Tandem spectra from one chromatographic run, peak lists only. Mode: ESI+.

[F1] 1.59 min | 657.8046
| Peak m/z | INTENSITY |
| --- | --- |
| 121.0276 | 34 |
| 126.0563 | 30 |
| 138.0550 | 30 |
| 167.0331 | 53 |
| 184.0601 | 34 |
| 197.0441 | 51 |
| 204.0855 | 44 |
| 215.0509 | 25 |
| 215.1399 | 62 |
| 274.0931 | 100 |
| 316.1864 | 27 |
| 324.1354 | 32 |
| 426.2378 | 40 |
| 444.2428 | 48 |

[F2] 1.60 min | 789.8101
| Peak m/z | INTENSITY |
| --- | --- |
| 167.0331 | 21 |
| 179.0313 | 15 |
| 186.0747 | 14 |
| 197.0442 | 19 |
| 204.0877 | 19 |
| 214.0720 | 16 |
| 256.0805 | 12 |
| 274.0919 | 100 |
| 292.1023 | 27 |
| 344.1820 | 66 |
| 345.1810 | 13 |
| 431.2148 | 14 |
| 631.2929 | 28 |
| 632.2957 | 18 |

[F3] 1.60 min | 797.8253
| Peak m/z | INTENSITY |
| --- | --- |
| 121.0276 | 24 |
| 167.0335 | 26 |
| 179.0332 | 34 |
| 186.0769 | 31 |
| 197.0457 | 21 |
| 204.0874 | 23 |
| 274.0914 | 100 |
| 292.1006 | 45 |
| 316.1010 | 56 |
| 334.1133 | 28 |
| 399.1869 | 25 |
| 498.2553 | 24 |
| 516.2617 | 27 |
| 605.3113 | 52 |

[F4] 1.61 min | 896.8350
| Peak m/z | INTENSITY |
| --- | --- |
| 126.0540 | 38 |
| 175.0880 | 28 |
| 186.0751 | 31 |
| 204.0868 | 89 |
| 274.0910 | 39 |
| 307.1101 | 23 |
| 316.1021 | 35 |
| 324.1354 | 100 |
| 325.1370 | 29 |
| 334.1100 | 26 |
| 366.1408 | 30 |
| 368.1226 | 34 |
| 435.2062 | 25 |
| 537.1861 | 23 |

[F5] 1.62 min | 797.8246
| Peak m/z | INTENSITY |
| --- | --- |
| 121.0263 | 26 |
| 126.0550 | 25 |
| 138.0560 | 24 |
| 167.0340 | 32 |
| 186.0771 | 37 |
| 197.0444 | 28 |
| 204.0860 | 41 |
| 274.0930 | 100 |
| 292.1017 | 20 |
| 316.1021 | 64 |
| 399.1871 | 25 |
| 498.2509 | 21 |
| 516.2623 | 20 |
| 605.3159 | 26 |

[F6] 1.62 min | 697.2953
| Peak m/z | INTENSITY |
| --- | --- |
| 121.0282 | 16 |
| 126.0532 | 16 |
| 166.0491 | 15 |
| 167.0345 | 30 |
| 179.0329 | 17 |
| 186.0768 | 21 |
| 197.0439 | 24 |
| 204.0874 | 40 |
| 228.1339 | 17 |
| 274.0909 | 100 |
| 292.1012 | 38 |
| 428.2488 | 15 |
| 446.2607 | 21 |
| 449.2055 | 15 |

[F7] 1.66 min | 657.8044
| Peak m/z | INTENSITY |
| --- | --- |
| 121.0278 | 34 |
| 138.0533 | 36 |
| 167.0340 | 44 |
| 172.0606 | 31 |
| 186.0761 | 41 |
| 197.0439 | 68 |
| 204.0892 | 45 |
| 215.1384 | 97 |
| 230.1136 | 44 |
| 256.0820 | 32 |
| 274.0900 | 100 |
| 292.1010 | 30 |
| 426.2335 | 28 |
| 444.2418 | 49 |

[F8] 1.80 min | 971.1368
| Peak m/z | INTENSITY |
| --- | --- |
| 106.0652 | 23 |
| 107.0684 | 2 |
| 160.0429 | 12 |
| 174.0550 | 17 |
| 191.0812 | 2 |
| 192.0477 | 17 |
| 211.0715 | 3 |
| 305.0956 | 2 |
| 333.0897 | 3 |
| 350.1165 | 30 |
| 351.1194 | 6 |
| 352.1150 | 2 |
| 622.0289 | 100 |
| 623.0317 | 13 |

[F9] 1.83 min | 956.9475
| Peak m/z | INTENSITY |
| --- | --- |
| 121.0272 | 6 |
| 126.0543 | 8 |
| 167.0342 | 15 |
| 186.0763 | 13 |
| 197.0441 | 15 |
| 204.0866 | 24 |
| 215.0539 | 6 |
| 215.1380 | 8 |
| 256.0803 | 12 |
| 274.0918 | 100 |
| 275.0953 | 13 |
| 292.1030 | 36 |
| 293.1041 | 6 |
| 751.4346 | 10 |

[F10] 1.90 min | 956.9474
| Peak m/z | INTENSITY |
| --- | --- |
| 126.0538 | 9 |
| 138.0539 | 16 |
| 167.0336 | 11 |
| 168.0652 | 11 |
| 186.0749 | 14 |
| 204.0856 | 31 |
| 211.1429 | 10 |
| 213.1253 | 9 |
| 215.1369 | 13 |
| 274.0917 | 100 |
| 292.1015 | 24 |
| 314.1728 | 10 |
| 495.1857 | 9 |
| 752.4360 | 10 |

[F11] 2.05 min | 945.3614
| Peak m/z | INTENSITY |
| --- | --- |
| 160.0427 | 100 |
| 161.0463 | 9 |
| 162.0382 | 6 |
| 191.0811 | 14 |
| 337.2520 | 6 |
| 350.1157 | 55 |
| 351.1188 | 10 |
| 352.1133 | 3 |
| 462.2653 | 34 |
| 463.2698 | 10 |
| 480.2751 | 12 |
| 481.2800 | 4 |
| 498.2852 | 10 |
| 865.4141 | 3 |

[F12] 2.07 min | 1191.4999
| Peak m/z | INTENSITY |
| --- | --- |
| 337.2506 | 13 |
| 462.2665 | 100 |
| 463.2699 | 27 |
| 464.2675 | 8 |
| 480.2763 | 65 |
| 481.2801 | 17 |
| 482.2775 | 6 |
| 498.2868 | 51 |
| 499.2908 | 15 |
| 516.2963 | 13 |
| 1013.5748 | 12 |
| 1014.5747 | 6 |
| 1031.5873 | 12 |
| 1032.5895 | 7 |

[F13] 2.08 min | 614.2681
| Peak m/z | INTENSITY |
| --- | --- |
| 126.0219 | 10 |
| 208.0633 | 9 |
| 213.1635 | 7 |
| 227.1417 | 8 |
| 319.2406 | 14 |
| 337.2516 | 46 |
| 338.2544 | 16 |
| 352.1578 | 5 |
| 462.2654 | 100 |
| 463.2685 | 28 |
| 464.2679 | 10 |
| 480.2758 | 22 |
| 481.2799 | 7 |
| 498.2892 | 6 |

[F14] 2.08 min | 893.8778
| Peak m/z | INTENSITY |
| --- | --- |
| 126.0198 | 8 |
| 227.1434 | 8 |
| 319.2422 | 10 |
| 337.2508 | 24 |
| 338.2558 | 6 |
| 462.1803 | 5 |
| 462.2655 | 100 |
| 463.2681 | 26 |
| 464.2627 | 9 |
| 480.2756 | 56 |
| 481.2808 | 14 |
| 482.2744 | 5 |
| 498.2870 | 23 |
| 499.2900 | 11 |

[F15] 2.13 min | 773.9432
| Peak m/z | INTENSITY |
| --- | --- |
| 126.0217 | 49 |
| 161.1320 | 5 |
| 208.0631 | 6 |
| 319.2417 | 9 |
| 337.2518 | 28 |
| 338.2536 | 8 |
| 355.2638 | 19 |
| 356.2646 | 7 |
| 462.2654 | 48 |
| 463.2703 | 20 |
| 480.2766 | 100 |
| 481.2803 | 33 |
| 482.2759 | 9 |
| 498.2847 | 9 |

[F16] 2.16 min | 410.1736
| Peak m/z | INTENSITY |
| --- | --- |
| 114.0359 | 8 |
| 117.0330 | 16 |
| 119.0490 | 11 |
| 145.0275 | 71 |
| 146.0299 | 11 |
| 147.0438 | 48 |
| 148.0454 | 7 |
| 164.0681 | 8 |
| 175.0875 | 9 |
| 177.0539 | 100 |
| 218.1162 | 23 |
| 234.1485 | 21 |
| 235.1443 | 14 |
| 259.0726 | 10 |

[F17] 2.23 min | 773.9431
| Peak m/z | INTENSITY |
| --- | --- |
| 126.0214 | 5 |
| 208.0626 | 5 |
| 227.1426 | 6 |
| 319.2405 | 10 |
| 337.2521 | 32 |
| 338.2555 | 9 |
| 462.2655 | 100 |
| 463.2695 | 30 |
| 464.2656 | 9 |
| 480.2769 | 31 |
| 481.2786 | 9 |
| 498.2865 | 13 |
| 499.2871 | 5 |
| 516.2941 | 5 |

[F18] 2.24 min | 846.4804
| Peak m/z | INTENSITY |
| --- | --- |
| 126.0230 | 7 |
| 267.1724 | 21 |
| 268.1813 | 7 |
| 319.2408 | 8 |
| 331.1925 | 8 |
| 337.2502 | 36 |
| 338.2506 | 10 |
| 462.2653 | 100 |
| 463.2689 | 38 |
| 464.2696 | 9 |
| 480.2738 | 32 |
| 481.2775 | 12 |
| 498.2850 | 15 |
| 516.2981 | 9 |

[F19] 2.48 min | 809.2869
| Peak m/z | INTENSITY |
| --- | --- |
| 184.0747 | 9 |
| 255.1098 | 7 |
| 273.1248 | 9 |
| 286.1315 | 7 |
| 299.1366 | 100 |
| 300.1420 | 24 |
| 301.1152 | 14 |
| 317.1135 | 12 |
| 409.1307 | 9 |
| 411.1506 | 12 |
| 429.1668 | 9 |
| 585.1788 | 8 |
| 603.1810 | 13 |
| 809.2883 | 36 |

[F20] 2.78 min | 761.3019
| Peak m/z | INTENSITY |
| --- | --- |
| 124.9966 | 6 |
| 184.0735 | 100 |
| 185.0769 | 13 |
| 186.0776 | 4 |
| 241.1373 | 9 |
| 299.1386 | 26 |
| 300.1390 | 6 |
| 301.1639 | 5 |
| 457.1553 | 7 |
| 475.1676 | 44 |
| 476.1053 | 5 |
| 476.1741 | 14 |
| 477.1713 | 5 |
| 683.8289 | 3 |

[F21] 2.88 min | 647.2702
| Peak m/z | INTENSITY |
| --- | --- |
| 205.0971 | 7 |
| 255.1114 | 9 |
| 286.1289 | 6 |
| 299.1376 | 100 |
| 300.1418 | 19 |
| 301.1181 | 13 |
| 327.1342 | 15 |
| 329.1514 | 7 |
| 331.1247 | 6 |
| 413.1694 | 9 |
| 441.1640 | 12 |
| 443.1794 | 12 |
| 444.1853 | 5 |
| 647.2696 | 24 |

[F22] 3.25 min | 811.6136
| Peak m/z | INTENSITY |
| --- | --- |
| 104.1070 | 31 |
| 105.1094 | 3 |
| 184.0730 | 88 |
| 185.0755 | 6 |
| 258.1103 | 2 |
| 311.2570 | 3 |
| 476.3145 | 8 |
| 477.3173 | 4 |
| 494.3228 | 100 |
| 495.3267 | 30 |
| 496.3297 | 7 |

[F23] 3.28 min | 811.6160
| Peak m/z | INTENSITY |
| --- | --- |
| 86.0994 | 6 |
| 104.1079 | 38 |
| 105.1088 | 6 |
| 130.0641 | 5 |
| 146.9804 | 6 |
| 184.0725 | 100 |
| 185.0747 | 7 |
| 258.1114 | 6 |
| 445.2426 | 13 |
| 476.3101 | 10 |
| 482.3222 | 14 |
| 494.3236 | 75 |
| 495.3261 | 23 |
| 497.3372 | 7 |

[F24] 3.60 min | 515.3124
| Peak m/z | INTENSITY |
| --- | --- |
| 86.0966 | 4 |
| 104.1070 | 46 |
| 146.9818 | 26 |
| 164.9910 | 2 |
| 176.9910 | 2 |
| 184.0734 | 3 |
| 216.9796 | 4 |
| 313.2730 | 27 |
| 314.2741 | 3 |
| 415.2234 | 3 |
| 459.2476 | 100 |
| 460.2497 | 12 |
| 478.3285 | 6 |

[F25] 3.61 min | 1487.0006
| Peak m/z | INTENSITY |
| --- | --- |
| 104.1071 | 12 |
| 184.0732 | 12 |
| 478.3284 | 4 |
| 479.3336 | 2 |
| 496.3396 | 100 |
| 497.3421 | 26 |
| 498.3435 | 5 |
| 510.3526 | 2 |
| 599.4385 | 4 |
| 991.6707 | 40 |
| 992.6728 | 25 |
| 993.6763 | 6 |

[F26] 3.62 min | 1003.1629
| Peak m/z | INTENSITY |
| --- | --- |
| 104.1070 | 43 |
| 184.0730 | 32 |
| 459.2477 | 20 |
| 460.2495 | 6 |
| 478.3266 | 6 |
| 496.3384 | 100 |
| 497.3409 | 27 |
| 498.3470 | 4 |
| 508.3400 | 6 |
| 518.3208 | 56 |
| 519.3247 | 18 |
| 520.3289 | 5 |
| 991.6664 | 9 |
| 992.6727 | 8 |

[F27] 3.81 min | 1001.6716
| Peak m/z | INTENSITY |
| --- | --- |
| 104.1071 | 24 |
| 184.0730 | 34 |
| 185.0767 | 3 |
| 240.0979 | 3 |
| 480.3450 | 10 |
| 481.3518 | 6 |
| 504.3483 | 8 |
| 505.3519 | 3 |
| 510.3554 | 4 |
| 522.3546 | 100 |
| 523.3575 | 31 |
| 524.3608 | 7 |
| 533.3317 | 3 |
| 544.3303 | 4 |

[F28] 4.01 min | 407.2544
| Peak m/z | INTENSITY |
| --- | --- |
| 85.0311 | 8 |
| 85.0899 | 7 |
| 98.9386 | 6 |
| 110.0366 | 10 |
| 112.9990 | 100 |
| 134.9951 | 7 |
| 140.0084 | 7 |
| 169.0262 | 54 |
| 187.1102 | 7 |
| 187.1480 | 7 |
| 221.2279 | 7 |
| 255.0116 | 8 |
| 339.2204 | 11 |
| 354.0919 | 8 |

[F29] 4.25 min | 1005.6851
| Peak m/z | INTENSITY |
| --- | --- |
| 104.1068 | 14 |
| 184.0732 | 34 |
| 185.0773 | 3 |
| 341.3037 | 2 |
| 506.3583 | 6 |
| 507.3668 | 2 |
| 524.3704 | 100 |
| 525.3726 | 28 |
| 526.2873 | 4 |
| 526.3752 | 6 |

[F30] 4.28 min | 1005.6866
| Peak m/z | INTENSITY |
| --- | --- |
| 104.1069 | 19 |
| 184.0733 | 29 |
| 185.0776 | 2 |
| 506.3610 | 8 |
| 507.3602 | 2 |
| 524.3696 | 100 |
| 525.3724 | 30 |
| 526.3741 | 6 |
| 546.3544 | 3 |

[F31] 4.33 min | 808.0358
| Peak m/z | INTENSITY |
| --- | --- |
| 86.0976 | 10 |
| 104.1071 | 59 |
| 146.9834 | 14 |
| 164.9962 | 8 |
| 184.0746 | 25 |
| 198.0896 | 6 |
| 341.3031 | 14 |
| 342.3053 | 6 |
| 487.2776 | 97 |
| 488.2888 | 21 |
| 489.2885 | 7 |
| 546.3519 | 100 |
| 547.3525 | 18 |
| 548.3633 | 12 |

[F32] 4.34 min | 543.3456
| Peak m/z | INTENSITY |
| --- | --- |
| 104.1067 | 35 |
| 105.1097 | 2 |
| 146.9821 | 25 |
| 176.9878 | 3 |
| 341.3047 | 21 |
| 342.3049 | 5 |
| 443.2506 | 4 |
| 487.2783 | 100 |
| 488.2812 | 10 |
| 506.3635 | 2 |

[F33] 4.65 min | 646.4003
| Peak m/z | INTENSITY |
| --- | --- |
| 165.0912 | 5 |
| 166.0918 | 3 |
| 181.0116 | 3 |
| 199.0212 | 13 |
| 469.3645 | 100 |
| 470.3676 | 36 |
| 471.3707 | 6 |
| 627.3858 | 3 |
| 646.3981 | 7 |

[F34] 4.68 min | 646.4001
| Peak m/z | INTENSITY |
| --- | --- |
| 165.0909 | 6 |
| 181.0090 | 2 |
| 187.0723 | 3 |
| 199.0215 | 16 |
| 469.3639 | 100 |
| 470.3674 | 39 |
| 471.3713 | 7 |
| 627.3759 | 3 |
| 646.4000 | 8 |

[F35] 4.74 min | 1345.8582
| Peak m/z | INTENSITY |
| --- | --- |
| 126.0539 | 10 |
| 138.0558 | 7 |
| 144.0638 | 7 |
| 168.0660 | 6 |
| 186.0761 | 35 |
| 187.0809 | 9 |
| 204.0863 | 83 |
| 205.0884 | 8 |
| 222.1022 | 3 |
| 366.1393 | 100 |
| 367.1436 | 20 |
| 638.6086 | 6 |
| 656.6204 | 7 |
| 657.6199 | 4 |

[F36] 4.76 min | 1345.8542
| Peak m/z | INTENSITY |
| --- | --- |
| 126.0551 | 4 |
| 138.0566 | 6 |
| 144.0642 | 5 |
| 168.0650 | 5 |
| 186.0383 | 3 |
| 186.0769 | 30 |
| 187.0790 | 4 |
| 204.0870 | 66 |
| 205.0906 | 5 |
| 366.1382 | 100 |
| 367.1409 | 18 |
| 368.1431 | 7 |
| 656.6188 | 3 |
| 657.6193 | 3 |

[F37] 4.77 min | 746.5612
| Peak m/z | INTENSITY |
| --- | --- |
| 87.0482 | 4 |
| 104.1069 | 4 |
| 177.1106 | 3 |
| 179.0326 | 3 |
| 184.0740 | 100 |
| 185.0763 | 10 |
| 186.0817 | 3 |
| 270.1834 | 3 |
| 282.2829 | 4 |
| 308.3042 | 3 |
| 330.0708 | 3 |
| 535.2886 | 3 |
| 605.5466 | 15 |
| 606.5532 | 7 |

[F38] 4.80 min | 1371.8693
| Peak m/z | INTENSITY |
| --- | --- |
| 126.0535 | 6 |
| 138.0559 | 8 |
| 186.0773 | 45 |
| 187.0773 | 4 |
| 204.0863 | 63 |
| 206.0918 | 3 |
| 366.0411 | 4 |
| 366.1400 | 100 |
| 367.1399 | 21 |
| 368.1438 | 9 |
| 682.6308 | 6 |
| 1367.7843 | 4 |
| 1368.8344 | 5 |
| 1369.8506 | 5 |

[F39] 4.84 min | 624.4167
| Peak m/z | INTENSITY |
| --- | --- |
| 165.0912 | 51 |
| 166.0937 | 7 |
| 331.9520 | 3 |
| 393.9703 | 4 |
| 413.9775 | 4 |
| 415.9697 | 2 |
| 455.9885 | 3 |
| 475.9925 | 3 |
| 477.9872 | 6 |
| 540.0058 | 14 |
| 541.0067 | 2 |
| 558.0143 | 7 |
| 622.0286 | 100 |

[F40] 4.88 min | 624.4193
| Peak m/z | INTENSITY |
| --- | --- |
| 165.0913 | 9 |
| 269.9366 | 2 |
| 331.9541 | 2 |
| 351.9582 | 3 |
| 393.9691 | 5 |
| 413.9762 | 2 |
| 415.9710 | 3 |
| 455.9864 | 5 |
| 475.9948 | 5 |
| 477.9892 | 7 |
| 540.0056 | 16 |
| 541.0052 | 4 |
| 558.0159 | 5 |
| 622.0283 | 100 |

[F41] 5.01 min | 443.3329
| Peak m/z | INTENSITY |
| --- | --- |
| 95.0885 | 2 |
| 109.1006 | 3 |
| 121.0990 | 2 |
| 123.1125 | 2 |
| 138.0524 | 2 |
| 165.0894 | 7 |
| 176.9941 | 4 |
| 177.9922 | 3 |
| 201.1694 | 2 |
| 261.1292 | 3 |
| 283.2621 | 2 |
| 330.8851 | 2 |
| 340.3218 | 3 |
| 443.3321 | 100 |

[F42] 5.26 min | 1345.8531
| Peak m/z | INTENSITY |
| --- | --- |
| 126.0555 | 4 |
| 138.0543 | 5 |
| 144.0637 | 8 |
| 168.0659 | 4 |
| 186.0757 | 38 |
| 187.0790 | 5 |
| 204.0872 | 64 |
| 205.0899 | 12 |
| 366.1393 | 100 |
| 367.1423 | 12 |
| 368.1497 | 2 |
| 656.6169 | 6 |
| 657.6140 | 3 |
| 818.6839 | 2 |

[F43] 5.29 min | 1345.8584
| Peak m/z | INTENSITY |
| --- | --- |
| 126.0545 | 5 |
| 138.0543 | 5 |
| 144.0634 | 3 |
| 168.0656 | 4 |
| 186.0768 | 31 |
| 204.0869 | 53 |
| 205.0917 | 6 |
| 366.1387 | 100 |
| 367.1432 | 13 |
| 368.1440 | 4 |
| 638.5986 | 2 |
| 656.6189 | 6 |

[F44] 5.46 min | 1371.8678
| Peak m/z | INTENSITY |
| --- | --- |
| 126.0527 | 4 |
| 138.0529 | 8 |
| 144.0673 | 8 |
| 168.0655 | 9 |
| 186.0766 | 42 |
| 187.0819 | 5 |
| 204.0866 | 58 |
| 205.0894 | 5 |
| 366.1391 | 100 |
| 367.1451 | 18 |
| 368.1424 | 9 |
| 682.6256 | 6 |
| 1367.8398 | 5 |
| 1368.8523 | 6 |

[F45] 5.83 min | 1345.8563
| Peak m/z | INTENSITY |
| --- | --- |
| 126.0546 | 8 |
| 138.0533 | 4 |
| 144.0664 | 10 |
| 168.0638 | 3 |
| 186.0755 | 39 |
| 187.0775 | 4 |
| 204.0866 | 66 |
| 205.0898 | 9 |
| 366.1386 | 100 |
| 367.1428 | 18 |
| 368.1375 | 3 |
| 638.6069 | 2 |
| 656.6118 | 7 |
| 657.6209 | 2 |

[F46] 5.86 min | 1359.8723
| Peak m/z | INTENSITY |
| --- | --- |
| 138.0529 | 7 |
| 144.0674 | 22 |
| 168.0668 | 8 |
| 186.0772 | 32 |
| 187.0788 | 10 |
| 204.0867 | 73 |
| 205.0850 | 6 |
| 337.2633 | 5 |
| 366.1397 | 100 |
| 367.1413 | 18 |
| 368.1434 | 6 |
| 652.6291 | 6 |
| 670.6353 | 8 |
| 671.6404 | 6 |

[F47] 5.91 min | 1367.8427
| Peak m/z | INTENSITY |
| --- | --- |
| 98.0572 | 8 |
| 126.0559 | 13 |
| 138.0542 | 26 |
| 144.0517 | 8 |
| 144.0658 | 17 |
| 186.0768 | 48 |
| 187.0774 | 11 |
| 204.0865 | 58 |
| 205.0896 | 12 |
| 366.1368 | 100 |
| 367.1453 | 29 |
| 664.6207 | 9 |
| 683.6511 | 7 |
| 1367.8345 | 21 |

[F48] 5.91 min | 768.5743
| Peak m/z | INTENSITY |
| --- | --- |
| 81.0751 | 9 |
| 146.9583 | 12 |
| 146.9823 | 28 |
| 148.9888 | 10 |
| 184.0730 | 100 |
| 185.0780 | 13 |
| 264.2646 | 11 |
| 265.2741 | 9 |
| 296.2871 | 9 |
| 563.5399 | 10 |
| 587.4957 | 11 |
| 629.5518 | 12 |
| 709.5156 | 16 |
| 710.5214 | 13 |

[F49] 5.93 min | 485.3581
| Peak m/z | INTENSITY |
| --- | --- |
| 145.0482 | 8 |
| 184.0724 | 5 |
| 483.2391 | 8 |
| 483.3779 | 10 |
| 485.3582 | 100 |

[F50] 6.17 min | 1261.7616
| Peak m/z | INTENSITY |
| --- | --- |
| 126.0557 | 3 |
| 127.0413 | 2 |
| 138.0555 | 6 |
| 168.0655 | 5 |
| 186.0758 | 33 |
| 187.0794 | 4 |
| 204.0868 | 73 |
| 205.0902 | 9 |
| 366.1392 | 100 |
| 367.1441 | 14 |
| 368.1458 | 5 |
| 554.5188 | 3 |
| 572.5270 | 6 |
| 573.5233 | 5 |

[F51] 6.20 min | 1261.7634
| Peak m/z | INTENSITY |
| --- | --- |
| 126.0558 | 11 |
| 138.0552 | 7 |
| 144.0645 | 7 |
| 168.0650 | 7 |
| 186.0766 | 43 |
| 187.0795 | 6 |
| 204.0869 | 72 |
| 205.0911 | 11 |
| 366.1398 | 100 |
| 367.1440 | 15 |
| 368.1441 | 4 |
| 554.5151 | 4 |
| 572.5259 | 4 |
| 573.5342 | 3 |

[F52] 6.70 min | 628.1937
| Peak m/z | INTENSITY |
| --- | --- |
| 167.0557 | 22 |
| 223.0628 | 61 |
| 225.0447 | 50 |
| 281.0490 | 23 |
| 285.0103 | 46 |
| 299.0619 | 85 |
| 300.0635 | 22 |
| 303.0184 | 40 |
| 355.0684 | 100 |
| 356.0708 | 39 |
| 357.0695 | 19 |
| 359.0294 | 35 |
| 371.1012 | 23 |
| 373.0777 | 28 |

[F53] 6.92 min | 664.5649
| Peak m/z | INTENSITY |
| --- | --- |
| 94.0273 | 5 |
| 108.0424 | 5 |
| 137.1279 | 5 |
| 236.2299 | 4 |
| 264.2729 | 4 |
| 282.2760 | 7 |
| 300.2820 | 7 |
| 334.3135 | 5 |
| 360.3266 | 5 |
| 432.3844 | 4 |
| 600.5688 | 18 |
| 601.5726 | 14 |
| 602.5717 | 6 |
| 664.5677 | 100 |

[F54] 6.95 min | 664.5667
| Peak m/z | INTENSITY |
| --- | --- |
| 184.0805 | 3 |
| 208.1316 | 3 |
| 264.2689 | 4 |
| 282.2720 | 4 |
| 300.2854 | 5 |
| 301.2942 | 4 |
| 334.3163 | 4 |
| 361.3264 | 4 |
| 432.3957 | 5 |
| 600.5704 | 21 |
| 601.5702 | 15 |
| 602.5673 | 5 |
| 649.5458 | 5 |
| 664.5654 | 100 |

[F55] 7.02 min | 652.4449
| Peak m/z | INTENSITY |
| --- | --- |
| 178.1239 | 5 |
| 184.0760 | 5 |
| 218.0928 | 4 |
| 218.1536 | 100 |
| 219.1579 | 19 |
| 220.1600 | 3 |
| 250.2559 | 3 |
| 253.2772 | 4 |
| 264.2673 | 12 |
| 278.2724 | 4 |
| 282.2803 | 5 |
| 435.2995 | 67 |
| 436.3000 | 18 |
| 437.3060 | 6 |

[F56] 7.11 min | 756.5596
| Peak m/z | INTENSITY |
| --- | --- |
| 86.0958 | 5 |
| 107.0862 | 3 |
| 124.9991 | 3 |
| 146.9806 | 4 |
| 184.0736 | 100 |
| 185.0714 | 3 |
| 351.2008 | 2 |
| 411.7384 | 2 |
| 496.3371 | 2 |
| 551.5291 | 3 |
| 756.5572 | 28 |

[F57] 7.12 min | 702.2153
| Peak m/z | INTENSITY |
| --- | --- |
| 184.0731 | 58 |
| 223.0624 | 45 |
| 225.0437 | 35 |
| 285.0093 | 35 |
| 299.0607 | 67 |
| 300.0611 | 29 |
| 341.0167 | 22 |
| 355.0693 | 100 |
| 356.0695 | 37 |
| 357.0653 | 26 |
| 359.0273 | 60 |
| 360.0293 | 23 |
| 371.1027 | 21 |
| 429.0882 | 30 |

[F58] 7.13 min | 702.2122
| Peak m/z | INTENSITY |
| --- | --- |
| 167.0546 | 30 |
| 184.0742 | 100 |
| 223.0633 | 55 |
| 225.0432 | 17 |
| 285.0101 | 29 |
| 299.0603 | 61 |
| 303.0208 | 16 |
| 355.0688 | 87 |
| 356.0706 | 26 |
| 359.0280 | 52 |
| 360.0255 | 15 |
| 371.0993 | 21 |
| 373.0847 | 22 |
| 429.0872 | 19 |

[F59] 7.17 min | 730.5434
| Peak m/z | INTENSITY |
| --- | --- |
| 86.0923 | 5 |
| 124.9987 | 5 |
| 146.9804 | 9 |
| 184.0736 | 100 |
| 264.2674 | 16 |
| 265.2522 | 7 |
| 272.2603 | 13 |
| 282.2787 | 19 |
| 300.2854 | 15 |
| 318.2964 | 6 |
| 536.5079 | 12 |
| 554.5132 | 29 |
| 572.5220 | 8 |
| 727.4808 | 6 |

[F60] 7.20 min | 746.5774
| Peak m/z | INTENSITY |
| --- | --- |
| 109.1049 | 2 |
| 124.9996 | 4 |
| 147.8292 | 3 |
| 175.1467 | 3 |
| 184.0735 | 100 |
| 185.0761 | 10 |
| 186.0791 | 2 |
| 205.1974 | 3 |
| 310.3118 | 6 |
| 339.2949 | 3 |
| 605.5466 | 13 |
| 606.5502 | 7 |
| 709.3854 | 4 |
| 744.6591 | 2 |

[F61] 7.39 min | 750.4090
| Peak m/z | INTENSITY |
| --- | --- |
| 87.0463 | 12 |
| 93.0720 | 10 |
| 109.0986 | 10 |
| 158.0929 | 10 |
| 159.1011 | 10 |
| 166.1143 | 10 |
| 184.0721 | 96 |
| 185.0771 | 24 |
| 448.3302 | 10 |
| 606.5601 | 10 |
| 709.3802 | 90 |
| 710.3812 | 56 |
| 711.3775 | 100 |
| 712.3852 | 20 |

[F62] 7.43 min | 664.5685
| Peak m/z | INTENSITY |
| --- | --- |
| 109.0529 | 10 |
| 311.2861 | 12 |
| 432.3761 | 11 |
| 433.3834 | 11 |
| 439.2099 | 21 |
| 495.2058 | 11 |
| 495.2712 | 32 |
| 496.2684 | 21 |
| 551.3300 | 34 |
| 552.3313 | 18 |
| 600.5675 | 37 |
| 601.5637 | 17 |
| 607.3894 | 10 |
| 664.5692 | 100 |

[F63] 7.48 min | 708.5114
| Peak m/z | INTENSITY |
| --- | --- |
| 184.0737 | 45 |
| 264.2736 | 10 |
| 307.1148 | 13 |
| 439.1564 | 13 |
| 439.2108 | 17 |
| 495.2667 | 69 |
| 496.2672 | 41 |
| 551.3270 | 100 |
| 552.3261 | 24 |
| 607.3923 | 93 |
| 608.3978 | 20 |
| 609.3901 | 16 |
| 663.4550 | 62 |
| 664.4453 | 49 |

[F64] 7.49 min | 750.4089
| Peak m/z | INTENSITY |
| --- | --- |
| 131.0883 | 6 |
| 146.9842 | 6 |
| 155.1027 | 5 |
| 184.0734 | 41 |
| 185.0744 | 9 |
| 265.2569 | 5 |
| 550.4745 | 5 |
| 607.5552 | 6 |
| 709.2825 | 9 |
| 709.3801 | 100 |
| 710.3824 | 49 |
| 711.3806 | 61 |
| 711.5190 | 5 |
| 712.3833 | 22 |

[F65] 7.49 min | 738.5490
| Peak m/z | INTENSITY |
| --- | --- |
| 103.0752 | 9 |
| 173.1060 | 12 |
| 184.0711 | 23 |
| 228.1560 | 9 |
| 233.1734 | 11 |
| 239.2393 | 9 |
| 339.2289 | 10 |
| 558.9966 | 14 |
| 569.3282 | 10 |
| 595.4681 | 13 |
| 667.4678 | 9 |
| 679.4311 | 11 |
| 724.7715 | 22 |
| 738.5485 | 100 |

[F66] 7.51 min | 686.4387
| Peak m/z | INTENSITY |
| --- | --- |
| 157.1255 | 3 |
| 264.2639 | 3 |
| 282.2802 | 8 |
| 283.2796 | 5 |
| 300.2558 | 4 |
| 300.2871 | 9 |
| 374.1576 | 3 |
| 441.1964 | 4 |
| 451.2275 | 3 |
| 456.9520 | 4 |
| 648.6225 | 6 |
| 666.6388 | 7 |
| 667.6431 | 5 |
| 686.4387 | 100 |

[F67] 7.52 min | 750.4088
| Peak m/z | INTENSITY |
| --- | --- |
| 184.0451 | 9 |
| 184.0735 | 42 |
| 184.1228 | 5 |
| 185.0767 | 14 |
| 625.0706 | 5 |
| 693.3508 | 5 |
| 694.3545 | 6 |
| 695.3489 | 5 |
| 709.0268 | 5 |
| 709.3793 | 100 |
| 710.2352 | 5 |
| 710.3835 | 70 |
| 711.3790 | 59 |
| 712.3839 | 17 |

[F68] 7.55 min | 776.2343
| Peak m/z | INTENSITY |
| --- | --- |
| 167.0562 | 21 |
| 184.0738 | 35 |
| 223.0630 | 38 |
| 225.0433 | 26 |
| 285.0089 | 25 |
| 299.0618 | 86 |
| 300.0609 | 31 |
| 355.0697 | 100 |
| 356.0686 | 39 |
| 357.0686 | 20 |
| 359.0268 | 40 |
| 371.1002 | 27 |
| 372.1019 | 21 |
| 429.0883 | 21 |

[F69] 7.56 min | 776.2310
| Peak m/z | INTENSITY |
| --- | --- |
| 167.0564 | 24 |
| 184.0748 | 100 |
| 223.0626 | 81 |
| 281.0510 | 29 |
| 285.0080 | 29 |
| 299.0621 | 71 |
| 303.0202 | 31 |
| 355.0703 | 96 |
| 356.0684 | 35 |
| 357.0668 | 25 |
| 359.0287 | 30 |
| 371.1008 | 37 |
| 429.0827 | 22 |
| 430.0916 | 22 |

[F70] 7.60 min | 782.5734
| Peak m/z | INTENSITY |
| --- | --- |
| 95.0845 | 7 |
| 97.0892 | 8 |
| 115.0759 | 6 |
| 117.0952 | 6 |
| 146.9806 | 15 |
| 164.9979 | 5 |
| 184.0731 | 100 |
| 577.5164 | 8 |
| 599.4961 | 11 |
| 626.3949 | 6 |
| 723.4949 | 6 |
| 724.5035 | 7 |
| 725.5071 | 6 |
| 782.5745 | 8 |

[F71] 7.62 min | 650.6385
| Peak m/z | INTENSITY |
| --- | --- |
| 95.0748 | 11 |
| 101.0672 | 10 |
| 123.1234 | 9 |
| 184.0750 | 14 |
| 236.2363 | 19 |
| 252.2721 | 18 |
| 264.2679 | 100 |
| 265.2697 | 18 |
| 278.2837 | 12 |
| 282.2794 | 32 |
| 292.2930 | 12 |
| 319.1884 | 12 |
| 632.6221 | 12 |
| 648.4417 | 16 |

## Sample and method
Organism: Mus musculus
Acquired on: impact
Study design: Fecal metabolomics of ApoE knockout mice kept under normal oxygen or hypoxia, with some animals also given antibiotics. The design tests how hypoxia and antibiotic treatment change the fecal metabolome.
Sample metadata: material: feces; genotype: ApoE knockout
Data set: ApoE-Knockout Mice Hypoxia Antibiotics
